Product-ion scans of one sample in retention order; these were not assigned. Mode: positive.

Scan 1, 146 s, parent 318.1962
- 80.0539 190
- 87.0432 67
- 89.0588 999
- 90.0622 62
- 102.0666 214
- 124.0808 155
- 133.0849 587
- 134.0895 67
- 159.0917 60
- 177.1116 206

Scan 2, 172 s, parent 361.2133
- 83.0856 48
- 126.0933 81
- 134.0966 228
- 176.1066 184
- 194.1192 100
- 218.1185 120
- 236.1286 999
- 237.1338 89
- 301.1930 60
- 361.2149 99

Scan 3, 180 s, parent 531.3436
- 414.3006 52
- 442.2943 89
- 443.3008 31
- 460.3057 999
- 461.3075 288
- 462.3117 31
- 531.3397 167

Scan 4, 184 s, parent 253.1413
- 81.0722 248
- 97.1006 150
- 157.0522 146
- 171.0738 140
- 181.0770 156
- 183.0495 165
- 192.1015 150
- 221.1349 162
- 235.1165 165
- 253.1393 999

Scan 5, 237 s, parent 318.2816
- 80.0479 142
- 88.0746 38
- 95.0854 30
- 109.0996 39
- 111.1177 24
- 116.0716 23
- 193.1632 25
- 256.2629 92
- 281.2474 31
- 318.2803 999

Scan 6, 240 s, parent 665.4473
- 89.0590 32
- 133.0878 19
- 133.1024 25
- 177.1169 22
- 227.1851 18
- 230.2543 18
- 650.2086 23
- 663.3935 19
- 663.4277 28
- 665.4463 999

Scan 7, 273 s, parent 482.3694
- 89.0594 40
- 133.0848 38
- 227.2015 999
- 228.2050 127

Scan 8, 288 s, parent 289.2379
- 81.0707 34
- 95.0865 36
- 97.1000 40
- 109.1013 36
- 183.1750 69
- 227.2018 999
- 228.2035 180
- 240.2695 72
- 269.2638 116
- 270.2787 269

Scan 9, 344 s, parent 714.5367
- 89.0586 59
- 133.0867 56
- 177.1109 31
- 283.2637 999
- 284.2668 185
- 697.5084 66
- 714.5361 153

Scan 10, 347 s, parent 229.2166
- 81.0677 72
- 85.1033 80
- 89.0593 85
- 97.0630 149
- 97.1009 70
- 103.0749 80
- 123.0454 99
- 173.1523 82
- 181.9503 77
- 229.2203 999

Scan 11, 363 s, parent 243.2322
- 85.1011 276
- 97.0628 421
- 101.0607 120
- 103.0832 174
- 115.0771 128
- 135.1202 177
- 173.1640 145
- 201.1819 138
- 205.1751 124
- 243.2347 999

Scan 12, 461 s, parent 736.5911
- 143.1064 375
- 171.1387 103
- 227.2014 999
- 228.2042 183
- 255.2341 160
- 283.2652 179
- 311.2948 517
- 367.3571 93
- 414.3057 136
- 736.5925 666

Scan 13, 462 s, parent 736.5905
- 143.1060 321
- 171.1382 193
- 227.2000 999
- 228.2045 154
- 283.2600 201
- 311.2942 389
- 312.2976 147
- 367.3575 164
- 414.3008 303
- 736.5916 548

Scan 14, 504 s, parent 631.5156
- 227.2012 999
- 228.2048 126
- 255.2327 919
- 256.2367 146

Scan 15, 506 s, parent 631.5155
- 199.1694 83
- 227.2010 987
- 228.2039 145
- 255.2326 999
- 256.2360 149
- 283.2639 76

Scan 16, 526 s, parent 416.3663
- 123.0795 80
- 150.0664 129
- 151.0758 792
- 152.0800 115
- 164.0836 46
- 176.0840 31
- 177.0927 31
- 191.1101 129
- 414.3733 54
- 416.3651 999

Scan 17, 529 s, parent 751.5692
- 227.2003 50
- 228.2057 9
- 255.2331 14
- 264.2699 13
- 283.2606 15
- 310.2889 11
- 551.3826 8
- 748.6339 22
- 749.6324 17
- 751.5702 999

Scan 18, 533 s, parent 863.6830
- 227.2016 999
- 228.2050 132
- 255.2336 605
- 256.2357 98
- 283.2645 563
- 284.2684 100
- 311.2955 887
- 312.2990 174

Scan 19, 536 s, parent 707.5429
- 227.2041 37
- 229.2089 6
- 283.2639 19
- 304.1516 7
- 309.2789 13
- 425.2972 6
- 703.5068 8
- 704.6046 45
- 705.6014 34
- 707.5436 999

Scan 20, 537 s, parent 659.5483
- 199.1687 99
- 227.2019 912
- 228.2033 111
- 255.2325 528
- 256.2338 91
- 283.2647 999
- 284.2654 153
- 311.2937 72
- 355.2654 35
- 356.2683 36

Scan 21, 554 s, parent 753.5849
- 118.0684 7
- 255.2282 22
- 256.2391 18
- 283.2642 10
- 286.2572 7
- 311.2938 11
- 497.3522 8
- 529.3820 9
- 751.6398 10
- 753.5843 999

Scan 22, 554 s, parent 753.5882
- 227.2019 11
- 255.2310 27
- 284.2698 8
- 309.2779 11
- 309.7904 5
- 443.2945 5
- 497.3450 6
- 525.3804 8
- 553.4148 6
- 753.5874 999

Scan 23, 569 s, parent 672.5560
- 76.0389 63
- 135.1187 49
- 189.1629 47
- 191.1441 46
- 323.2762 60
- 341.2861 193
- 342.2979 72
- 416.3170 999
- 417.3201 304
- 418.3199 55

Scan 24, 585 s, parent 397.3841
- 81.0665 115
- 93.0668 164
- 107.0879 134
- 137.1333 147
- 146.1793 124
- 147.1183 344
- 161.1326 308
- 215.1839 134
- 276.2555 128
- 397.3897 999

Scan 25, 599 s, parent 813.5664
- 311.2950 999
- 312.2993 187
- 433.2375 49
- 435.2549 43
- 447.2215 67
- 507.2731 50
- 534.2689 72
- 535.2693 365
- 536.2746 116
- 813.5670 321

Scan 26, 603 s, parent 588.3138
- 207.0052 95
- 254.2493 49
- 268.0605 36
- 285.2464 31
- 286.0681 999
- 287.0712 166
- 570.2961 30
- 570.5380 38
- 588.3138 101

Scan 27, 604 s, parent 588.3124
- 142.0279 41
- 207.0023 38
- 243.0264 142
- 268.0599 50
- 285.2382 34
- 286.0688 999
- 287.0704 102
- 303.2506 44
- 570.3119 75
- 588.3111 68

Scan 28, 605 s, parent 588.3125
- 81.0690 43
- 176.7987 46
- 207.0084 51
- 243.0279 165
- 254.2415 42
- 268.0596 65
- 286.0685 999
- 287.0695 78
- 527.2740 43
- 588.3177 137

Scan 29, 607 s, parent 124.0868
- 83.0610 96
- 124.0874 999

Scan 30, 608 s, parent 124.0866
- 107.0613 47
- 124.0863 999

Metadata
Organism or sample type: Homo sapiens
Instrument: maXis
Material: feces (swab extract)
Extract: 90% ethanol-water
Study: AMG Veg 500 09222016
Keywords: fecal, American Gut, plant eaters
